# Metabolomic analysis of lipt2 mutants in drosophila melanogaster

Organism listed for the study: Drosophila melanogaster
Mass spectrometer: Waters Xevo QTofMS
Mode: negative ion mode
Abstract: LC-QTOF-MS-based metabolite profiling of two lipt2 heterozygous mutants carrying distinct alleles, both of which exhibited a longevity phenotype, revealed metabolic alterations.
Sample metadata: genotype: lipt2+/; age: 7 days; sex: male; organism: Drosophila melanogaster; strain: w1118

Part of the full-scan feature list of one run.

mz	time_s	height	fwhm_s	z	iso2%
116.925	1132	5.1e0	6	-	-
188.969	1133	1.0e1	11	-	-
299.012	1134	5.1e0	6	-	-
142.020	1135	1.1e1	8	-	-
156.097	1135	3.0e0	5	-	-
244.964	1136	9.1e0	6	-	-
60.020	1136	5.1e0	4	-	-
242.973	1137	7.1e0	6	-	-
240.970	1138	1.5e1	8	-	-
89.028	1138	2.0e0	5	-	-
172.831	1139	4.1e0	4	-	-
114.056	1140	2.0e0	8	-	-
158.994	1144	6.1e0	4	-	-
128.956	1145	7.1e0	10	-	-
188.975	1145	7.0e0	5	-	-
91.002	1148	3.0e0	5	-	-
125.041	1152	3.0e0	5	-	-
114.057	1152	3.0e0	6	-	-
60.020	1155	4.1e0	8	-	-
218.007	1156	1.1e1	12	-	-
188.971	1157	9.1e0	4	-	-
89.024	1159	4.1e0	5	-	-
244.963	1160	7.5e0	4	-	-
223.027	1160	4.1e0	2	-	-
220.995	1163	5.1e0	6	-	-
128.957	1164	7.8e0	7	-	-
203.990	1164	4.1e0	6	-	-
60.017	1169	5.1e0	13	-	-
242.971	1169	9.1e0	6	-	-
102.953	1173	6.1e0	12	-	-
116.930	1176	4.1e0	5	-	-
201.017	1178	5.1e0	3	-	-
125.041	1180	3.0e0	6	-	-
240.967	1183	1.2e1	5	-	-
218.010	1183	5.1e0	6	-	-
91.002	1185	4.1e0	8	-	-
174.947	1186	2.0e0	6	-	-
70.948	1187	2.0e0	11	-	-
182.961	1187	3.0e0	5	-	-
240.970	1188	1.1e1	8	-	-
105.019	1191	3.0e0	3	-	-
